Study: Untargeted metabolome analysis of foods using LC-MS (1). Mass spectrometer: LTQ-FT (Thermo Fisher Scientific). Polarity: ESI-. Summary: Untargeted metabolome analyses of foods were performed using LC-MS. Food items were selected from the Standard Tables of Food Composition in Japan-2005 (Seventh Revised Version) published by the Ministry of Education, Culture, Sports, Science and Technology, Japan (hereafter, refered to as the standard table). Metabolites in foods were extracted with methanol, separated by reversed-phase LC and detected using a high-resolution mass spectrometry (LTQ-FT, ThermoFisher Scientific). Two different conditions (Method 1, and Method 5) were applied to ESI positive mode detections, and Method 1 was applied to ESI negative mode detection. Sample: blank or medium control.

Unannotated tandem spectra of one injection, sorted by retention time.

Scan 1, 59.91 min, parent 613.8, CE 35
196.8|32%
270.0|25%
429.6|33%
449.2|29%
457.4|31%
460.2|26%
484.1|19%
489.2|17%
499.4|73%
527.1|7%
539.7|13%
566.9|97%
568.0|82%
569.3|43%
578.2|35%
583.6|35%
595.0|66%
595.9|100%
596.9|58%
613.9|24%

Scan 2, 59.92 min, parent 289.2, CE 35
227.3|2%
253.2|2%
271.2|100%

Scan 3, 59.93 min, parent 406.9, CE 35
209.1|4%
267.2|2%
280.1|2%
293.0|23%
297.7|2%
311.0|100%
321.3|2%
326.6|3%
334.6|2%
360.4|8%
361.2|7%
362.9|9%
388.9|15%
389.6|11%
398.2|5%

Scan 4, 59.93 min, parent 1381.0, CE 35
1347.3|100%

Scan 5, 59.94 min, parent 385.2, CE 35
127.0|6%
146.8|5%
185.4|4%
213.1|7%
227.3|5%
240.9|3%
269.3|5%
271.3|11%
299.6|8%
301.1|5%
307.0|7%
323.4|6%
325.2|9%
337.7|6%
339.3|19%
341.1|14%
343.5|4%
348.2|4%
349.3|33%
350.2|29%
367.3|100%
369.4|3%

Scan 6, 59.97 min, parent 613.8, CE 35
423.0|13%
456.3|13%
466.9|23%
469.5|27%
485.0|5%
503.5|50%
517.5|24%
532.3|5%
544.0|11%
545.7|11%
550.2|63%
567.1|100%
584.6|8%
593.5|9%
595.2|51%
596.0|10%
613.4|8%

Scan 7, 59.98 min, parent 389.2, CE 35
143.2|9%
171.3|5%
245.4|10%
253.1|5%
275.4|5%
281.4|7%
285.3|3%
293.0|20%
294.0|7%
300.9|4%
303.2|4%
315.2|6%
325.3|4%
327.3|12%
343.2|19%
345.2|4%
345.9|5%
347.2|5%
353.2|20%
357.5|8%
371.2|100%
373.3|5%

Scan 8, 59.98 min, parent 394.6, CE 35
139.0|19%
182.6|12%
187.0|12%
267.0|31%
297.2|13%
298.6|13%
307.1|14%
315.2|15%
327.3|18%
331.0|10%
333.7|13%
337.0|14%
339.0|12%
348.0|86%
349.0|46%
350.9|12%
351.5|26%
358.2|60%
363.4|12%
375.9|100%
377.0|92%
389.3|20%

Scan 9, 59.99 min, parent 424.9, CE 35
216.9|8%
243.2|10%
278.9|9%
298.3|18%
321.9|25%
327.2|8%
328.4|23%
333.4|12%
351.2|9%
353.2|16%
362.0|10%
363.1|31%
378.3|53%
379.2|7%
381.2|14%
383.1|10%
386.2|29%
388.3|39%
389.1|26%
393.1|21%
394.4|9%
407.0|100%

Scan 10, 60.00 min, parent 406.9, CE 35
277.3|2%
292.9|14%
301.1|3%
311.0|100%
321.1|3%
329.5|2%
343.2|3%
344.3|4%
359.3|3%
360.3|10%
361.2|6%
362.6|4%
370.9|7%
376.0|4%
388.3|13%
389.1|30%

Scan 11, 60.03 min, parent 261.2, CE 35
243.2|100%
245.2|3%

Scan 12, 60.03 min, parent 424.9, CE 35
262.9|25%
268.8|57%
279.2|20%
293.0|29%
295.0|23%
299.3|30%
310.6|17%
313.1|85%
317.9|19%
329.0|28%
333.1|26%
335.1|16%
357.1|66%
363.3|41%
369.0|38%
377.8|30%
378.8|49%
380.1|77%
381.1|90%
389.4|65%
406.3|54%
407.4|100%

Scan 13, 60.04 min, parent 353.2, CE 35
159.2|5%
165.0|4%
178.2|3%
187.1|7%
188.9|3%
217.0|4%
239.3|4%
257.3|3%
259.3|2%
263.0|3%
291.6|5%
306.8|11%
311.2|6%
313.7|3%
315.0|8%
315.8|5%
317.3|11%
318.0|6%
323.0|3%
335.2|100%
336.2|6%
337.3|22%

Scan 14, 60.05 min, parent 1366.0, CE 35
1283.8|100%

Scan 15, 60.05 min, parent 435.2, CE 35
145.2|12%
179.2|6%
286.4|6%
297.8|17%
304.8|6%
319.2|13%
336.6|4%
338.2|14%
339.1|15%
342.2|9%
348.0|3%
353.2|14%
355.8|16%
373.2|11%
389.3|100%
391.0|18%
392.2|16%
393.1|4%
398.3|11%
413.2|15%
416.1|12%
417.2|62%

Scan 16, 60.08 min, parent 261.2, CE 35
215.0|2%
243.1|100%

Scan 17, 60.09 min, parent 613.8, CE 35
311.1|11%
376.5|11%
384.3|21%
385.3|30%
477.8|10%
511.6|41%
526.6|9%
530.5|30%
531.2|9%
535.4|40%
539.3|13%
551.2|36%
554.4|11%
567.3|31%
568.2|45%
570.1|19%
571.9|12%
576.3|19%
588.7|17%
594.7|37%
595.7|100%
613.7|19%

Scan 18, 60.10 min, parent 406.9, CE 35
292.9|10%
309.1|3%
310.9|100%
314.1|2%
335.3|2%
342.7|3%
360.3|5%
361.1|6%
362.1|3%
371.0|3%
383.4|3%
389.2|37%

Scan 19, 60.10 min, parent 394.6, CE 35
179.2|14%
194.0|18%
212.0|11%
239.2|11%
281.1|18%
283.2|22%
291.2|16%
307.1|34%
310.7|34%
326.8|12%
333.0|34%
335.1|12%
348.4|40%
349.4|66%
350.2|10%
351.2|68%
357.1|36%
374.9|18%
376.1|33%
377.1|66%
379.2|12%
385.9|100%

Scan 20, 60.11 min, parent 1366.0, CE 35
1342.7|100%

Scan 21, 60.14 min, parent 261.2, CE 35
243.2|100%
245.2|4%

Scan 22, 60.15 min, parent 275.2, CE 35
257.2|100%

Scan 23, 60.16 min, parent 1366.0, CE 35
1307.7|100%

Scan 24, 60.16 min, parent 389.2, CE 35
136.7|4%
175.9|3%
199.3|6%
216.7|5%
243.1|4%
289.3|13%
292.0|7%
292.9|4%
299.3|9%
303.6|5%
315.2|5%
321.2|5%
326.9|4%
330.0|4%
343.1|33%
345.3|14%
346.4|6%
352.3|8%
353.4|28%
355.6|7%
371.2|100%
372.1|16%

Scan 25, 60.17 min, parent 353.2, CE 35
183.1|3%
199.1|2%
223.0|3%
269.3|5%
293.4|4%
307.0|7%
309.3|7%
315.2|2%
316.2|3%
317.6|4%
319.2|3%
335.2|100%
336.0|3%
337.3|6%
343.8|3%
350.9|3%

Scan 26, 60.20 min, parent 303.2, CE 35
257.1|3%
259.1|4%
267.2|7%
269.2|2%
285.3|100%
287.1|2%

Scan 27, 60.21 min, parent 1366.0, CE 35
1280.2|100%

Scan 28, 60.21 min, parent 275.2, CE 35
230.8|3%
257.2|100%

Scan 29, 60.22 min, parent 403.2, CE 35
145.1|6%
185.2|8%
249.0|7%
275.3|8%
289.1|11%
303.5|20%
307.0|27%
309.2|19%
313.2|14%
315.4|6%
323.3|8%
329.6|35%
339.5|24%
341.5|7%
355.8|23%
357.2|26%
365.1|7%
367.8|9%
369.5|12%
372.0|19%
385.2|100%
385.9|14%

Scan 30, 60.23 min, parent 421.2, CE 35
133.2|12%
145.0|20%
159.1|13%
205.2|15%
256.3|12%
257.1|17%
273.0|25%
296.0|12%
299.2|12%
306.4|18%
341.1|48%
350.2|26%
357.3|100%
358.2|12%
375.2|92%
377.3|42%
383.5|40%
385.4|25%
386.1|14%
393.3|58%
402.6|50%
403.5|60%

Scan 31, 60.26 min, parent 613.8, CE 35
295.4|8%
379.2|11%
439.4|10%
442.1|16%
493.3|5%
501.2|7%
505.2|9%
518.6|8%
528.0|5%
545.4|17%
550.9|5%
556.8|6%
560.0|9%
562.3|17%
568.2|35%
570.2|36%
577.2|17%
595.6|100%
596.4|21%
599.8|17%
604.5|7%
613.9|11%

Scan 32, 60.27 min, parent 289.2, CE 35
245.0|2%
271.2|100%
273.3|3%

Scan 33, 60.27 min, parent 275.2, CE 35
231.1|3%
257.2|100%

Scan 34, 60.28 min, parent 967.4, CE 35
711.3|46%
906.1|82%
909.8|38%
912.2|79%
913.9|100%
920.7|54%
924.0|51%
940.4|25%
945.8|61%
949.4|66%

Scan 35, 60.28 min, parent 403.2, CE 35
119.1|15%
159.0|8%
162.9|7%
175.2|18%
201.0|10%
255.3|9%
275.1|12%
289.3|31%
311.1|11%
315.1|20%
317.2|39%
327.1|15%
339.1|14%
343.4|21%
357.1|64%
359.1|32%
368.3|7%
374.9|9%
376.0|8%
385.0|100%
385.9|8%
403.3|17%

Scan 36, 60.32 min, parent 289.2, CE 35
271.3|100%
273.1|4%

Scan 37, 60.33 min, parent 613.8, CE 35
231.1|18%
252.3|11%
269.6|30%
313.3|19%
334.3|32%
348.0|13%
420.2|38%
432.3|17%
491.2|26%
500.5|45%
501.2|100%
517.4|28%
541.4|19%
556.4|21%
567.2|71%
568.1|26%
569.9|35%
577.5|24%
578.2|36%
582.1|88%
595.1|19%
599.9|21%

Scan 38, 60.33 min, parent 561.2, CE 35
388.9|7%
409.6|42%
433.3|9%
442.5|11%
446.2|14%
455.1|65%
458.1|7%
460.0|22%
463.5|29%
475.2|18%
498.3|40%
499.4|15%
502.0|25%
503.2|7%
514.8|50%
515.5|100%
523.1|77%
525.5|58%
542.4|74%
543.3|62%
552.7|25%

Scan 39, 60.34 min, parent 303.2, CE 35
257.2|4%
285.2|100%
287.2|2%

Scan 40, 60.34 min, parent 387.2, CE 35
123.0|3%
171.2|2%
197.3|3%
230.9|5%
241.1|3%
255.3|3%
262.7|6%
269.2|6%
300.0|4%
307.1|10%
325.3|3%
341.1|16%
343.0|4%
343.7|18%
345.5|6%
350.5|3%
351.2|13%
352.2|5%
359.9|3%
369.3|100%
370.2|8%
371.3|3%

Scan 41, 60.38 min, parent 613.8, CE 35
266.1|18%
281.3|14%
411.2|18%
471.9|20%
484.4|29%
485.2|19%
514.0|23%
534.7|34%
551.5|22%
567.0|92%
569.2|37%
570.1|22%
573.1|28%
576.3|68%
577.4|29%
585.2|25%
595.4|100%
596.9|22%
598.1|28%
599.1|25%
601.7|71%
613.7|16%

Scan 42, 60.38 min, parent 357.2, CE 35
199.2|4%
215.2|2%
243.6|4%
261.5|3%
267.3|2%
269.4|3%
285.3|4%
295.1|3%
309.1|3%
311.0|39%
312.0|5%
313.3|18%
322.2|4%
329.1|3%
339.3|100%
340.2|2%
341.3|15%

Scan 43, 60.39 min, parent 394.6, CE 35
153.0|8%
185.0|21%
241.7|7%
262.8|10%
268.2|9%
306.2|17%
319.2|12%
326.0|57%
331.3|14%
337.5|12%
348.1|43%
349.1|50%
350.2|15%
351.2|100%
352.3|8%
356.1|19%
358.1|72%
359.1|18%
362.3|8%
371.6|11%
376.1|75%
377.2|48%

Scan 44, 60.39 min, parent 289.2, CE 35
245.1|6%
271.2|100%
273.1|4%

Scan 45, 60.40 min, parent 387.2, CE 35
183.1|3%
231.0|5%
269.2|3%
285.3|3%
291.1|5%
299.2|4%
307.5|4%
313.1|2%
319.2|5%
325.3|7%
327.3|4%
333.2|3%
341.2|31%
343.0|6%
343.8|3%
351.2|25%
352.3|12%
353.1|3%
358.6|4%
369.2|100%
371.4|5%
373.0|4%

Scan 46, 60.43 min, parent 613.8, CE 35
211.3|8%
223.2|8%
409.3|14%
453.4|16%
494.0|19%
515.1|9%
516.2|7%
517.5|24%
539.3|11%
555.5|7%
557.0|18%
558.9|7%
559.6|12%
567.6|100%
569.1|22%
580.5|12%
582.1|20%
591.4|13%
595.1|12%
596.1|11%
598.9|7%
605.1|20%

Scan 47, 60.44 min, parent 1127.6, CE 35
1081.7|79%
1094.6|70%
1108.6|100%

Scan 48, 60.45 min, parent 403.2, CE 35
149.0|11%
171.0|9%
172.9|17%
257.3|8%
259.8|8%
261.1|5%
275.1|8%
276.3|7%
303.1|6%
307.1|6%
309.3|27%
319.4|6%
336.1|8%
339.3|9%
343.4|9%
356.7|38%
357.6|7%
358.7|19%
360.0|6%
365.5|14%
385.3|100%
385.9|6%

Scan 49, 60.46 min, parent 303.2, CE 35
257.1|4%
259.2|2%
285.3|100%
287.4|4%

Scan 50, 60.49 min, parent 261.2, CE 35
243.2|100%
245.2|2%

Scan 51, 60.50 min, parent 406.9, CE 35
206.2|4%
248.2|2%
274.9|4%
292.9|23%
310.9|100%
311.8|3%
339.1|3%
357.2|2%
358.0|4%
358.7|4%
360.3|11%
361.3|4%
363.0|8%
371.1|3%
389.2|74%

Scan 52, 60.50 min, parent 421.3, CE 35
185.2|7%
309.1|6%
325.4|16%
326.3|6%
336.1|6%
339.4|9%
340.4|6%
350.9|18%
353.3|31%
357.4|58%
359.3|8%
370.4|13%
373.9|7%
375.1|100%
376.9|12%
377.8|27%
380.3|11%
385.1|22%
391.0|6%
403.2|30%
404.4|7%
411.9|12%

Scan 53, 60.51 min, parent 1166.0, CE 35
1006.0|100%
1032.0|10%
1093.6|4%
1128.4|50%
1144.5|11%

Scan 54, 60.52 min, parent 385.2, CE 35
129.0|4%
215.2|6%
229.2|3%
252.9|3%
271.1|3%
271.7|4%
279.5|3%
288.8|4%
297.0|5%
305.4|3%
312.2|4%
323.0|9%
336.9|5%
339.0|24%
341.1|24%
342.2|7%
343.1|9%
349.3|10%
350.2|26%
357.2|4%
367.2|100%
368.0|10%

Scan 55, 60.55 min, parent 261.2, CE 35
243.1|100%
245.2|4%

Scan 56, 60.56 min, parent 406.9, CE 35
291.0|3%
293.1|7%
310.9|100%
320.8|3%
333.3|2%
349.0|4%
360.0|6%
361.2|7%
370.2|5%
389.1|50%

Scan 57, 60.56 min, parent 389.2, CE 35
142.9|5%
205.4|6%
247.1|8%
260.8|6%
267.4|7%
273.0|9%
275.1|9%
293.2|20%
294.2|5%
311.7|9%
326.3|9%
340.8|9%
343.2|8%
345.2|13%
346.1|6%
353.2|20%
357.1|7%
361.0|7%
369.2|7%
370.7|13%
371.3|100%
372.3|7%

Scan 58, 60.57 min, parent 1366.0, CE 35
1095.4|45%
1106.2|75%
1345.7|14%
1366.2|100%

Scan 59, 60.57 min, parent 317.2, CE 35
255.2|4%
273.1|7%
281.3|11%
283.4|3%
299.2|100%

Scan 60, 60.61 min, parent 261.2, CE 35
243.2|100%
245.2|2%

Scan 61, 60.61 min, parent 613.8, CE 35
313.1|25%
342.1|10%
385.1|20%
401.2|39%
412.7|30%
454.4|12%
470.4|22%
517.2|13%
537.3|14%
555.1|12%
566.4|15%
568.0|14%
570.8|35%
571.7|35%
572.9|23%
575.4|23%
577.7|21%
578.4|20%
595.3|100%
596.1|49%
596.9|28%
604.3|15%

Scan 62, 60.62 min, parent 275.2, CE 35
231.2|2%
257.2|100%

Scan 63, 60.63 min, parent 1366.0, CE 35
1305.6|100%
